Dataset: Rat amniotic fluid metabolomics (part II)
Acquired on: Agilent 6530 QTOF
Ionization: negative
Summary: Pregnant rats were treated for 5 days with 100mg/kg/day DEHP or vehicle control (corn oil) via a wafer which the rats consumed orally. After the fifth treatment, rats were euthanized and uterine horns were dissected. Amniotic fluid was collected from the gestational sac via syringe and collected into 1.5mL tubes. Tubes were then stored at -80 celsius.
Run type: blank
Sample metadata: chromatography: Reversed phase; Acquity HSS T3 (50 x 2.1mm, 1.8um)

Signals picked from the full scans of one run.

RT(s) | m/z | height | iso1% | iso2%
1225 | 528.178 | 6.7e3 | 43 | -
1225 | 110.976 | 2.6e3 | - | -
1225 | 608.343 | 6.4e3 | 39 | 12
1225 | 405.228 | 2.2e3 | 39 | -
1226 | 225.066 | 2.3e3 | - | -
1227 | 453.286 | 9.8e3 | 26 | 7
1227 | 443.256 | 5.0e3 | 33 | 49
1227 | 475.268 | 4.1e3 | 30 | -
1227 | 537.240 | 1.6e3 | 35 | -
1227 | 241.180 | 3.7e3 | - | -
1227 | 604.325 | 3.0e3 | 46 | 17
1228 | 249.149 | 2.0e3 | - | -
1229 | 295.191 | 3.1e3 | 23 | -
1230 | 279.866 | 1.6e3 | - | -
1230 | 243.196 | 3.9e3 | 17 | -
1230 | 549.269 | 2.7e3 | 36 | -
1231 | 295.189 | 3.3e3 | - | -
1231 | 503.321 | 2.0e3 | - | -
1233 | 500.290 | 2.2e3 | 35 | -
1233 | 288.619 | 1.4e3 | 27 | -
1234 | 459.274 | 4.3e3 | 31 | 14
1234 | 427.261 | 3.1e3 | 29 | 39
1234 | 521.244 | 2.1e3 | 25 | -
1234 | 298.942 | 1.8e3 | - | -
1234 | 136.892 | 1.8e3 | - | -
1235 | 510.263 | 1.8e3 | - | -
1235 | 377.267 | 1.6e3 | - | -
1235 | 378.917 | 1.6e3 | - | -
1237 | 625.359 | 6.3e3 | 34 | 15
1237 | 164.927 | 4.9e3 | - | -
1238 | 493.280 | 1.5e3 | 33 | -
1238 | 190.928 | 1.4e3 | - | -
1240 | 102.955 | 3.2e3 | - | -
1240 | 307.192 | 1.4e3 | - | -
1240 | 264.838 | 1.6e3 | - | -
1241 | 269.212 | 1.8e3 | - | -
1242 | 132.940 | 1.7e3 | - | -
1242 | 589.299 | 1.7e3 | 36 | -
1243 | 604.324 | 1.7e3 | - | -
1244 | 578.266 | 5.0e3 | 33 | 12
1244 | 548.231 | 4.2e3 | 35 | 19
1244 | 646.251 | 2.3e3 | 52 | -
1244 | 919.603 | 1.6e3 | 64 | 19
1244 | 606.336 | 1.6e3 | - | -
1244 | 897.621 | 3.3e3 | 70 | -
1244 | 584.284 | 3.1e3 | 38 | -
1245 | 506.266 | 4.8e3 | 42 | -
1245 | 215.870 | 1.6e3 | - | -
1245 | 315.253 | 5.9e3 | 21 | -
1245 | 479.302 | 2.0e3 | 33 | -
1245 | 146.932 | 1.6e3 | - | -
1246 | 285.207 | 3.4e3 | 25 | -
1246 | 367.192 | 5.9e3 | 28 | -
1247 | 207.836 | 1.5e3 | - | -
1248 | 611.379 | 3.6e3 | 42 | -
1248 | 309.206 | 1.7e3 | - | -
1249 | 205.840 | 1.6e3 | - | -
1249 | 510.266 | 1.5e3 | - | -
1250 | 597.365 | 2.0e3 | - | -
1250 | 232.915 | 2.0e3 | - | -
1250 | 620.339 | 1.9e3 | 50 | 22
1250 | 568.319 | 1.9e3 | 30 | 18
1251 | 445.295 | 3.6e3 | 26 | -
1251 | 341.268 | 1.8e3 | - | -
1251 | 431.316 | 6.7e3 | 29 | 7
1251 | 343.994 | 2.2e3 | - | -
1251 | 436.306 | 1.4e3 | - | -
1252 | 242.944 | 6.7e3 | - | -
1253 | 606.337 | 2.2e3 | 59 | -
1254 | 372.901 | 1.6e3 | - | -
1256 | 248.962 | 2.0e3 | - | -
1256 | 316.940 | 1.8e3 | - | -
1256 | 243.193 | 1.6e3 | - | -
1258 | 316.943 | 1.6e3 | - | -
1258 | 519.318 | 3.1e3 | - | -
1258 | 453.233 | 1.4e3 | 37 | -
1260 | 293.212 | 5.7e3 | 22 | 9
1260 | 377.238 | 4.7e3 | - | -
1260 | 473.278 | 4.0e3 | 32 | -
1260 | 444.215 | 1.7e3 | - | -
1261 | 483.297 | 2.2e3 | 27 | -
1261 | 345.242 | 2.0e3 | 23 | -
1262 | 413.289 | 2.7e3 | 32 | -
1262 | 232.916 | 1.4e3 | - | -
1263 | 279.232 | 3.4e3 | 18 | -
1263 | 468.334 | 2.6e3 | - | -
1263 | 315.253 | 2.9e3 | 21 | -
1263 | 536.322 | 2.1e3 | 40 | -
1264 | 377.250 | 3.1e3 | - | -
1264 | 295.227 | 6.5e3 | 25 | -
1265 | 146.929 | 1.5e3 | - | -
1265 | 625.360 | 2.0e3 | 42 | -
1266 | 297.206 | 3.2e3 | 31 | -
1266 | 304.914 | 3.1e3 | - | -
1266 | 306.911 | 1.6e3 | - | -
1267 | 102.954 | 3.0e3 | - | -
1267 | 310.931 | 2.4e3 | - | -
1267 | 255.631 | 1.8e3 | 38 | -
1268 | 269.212 | 5.8e3 | - | -
1268 | 331.189 | 3.3e3 | - | -
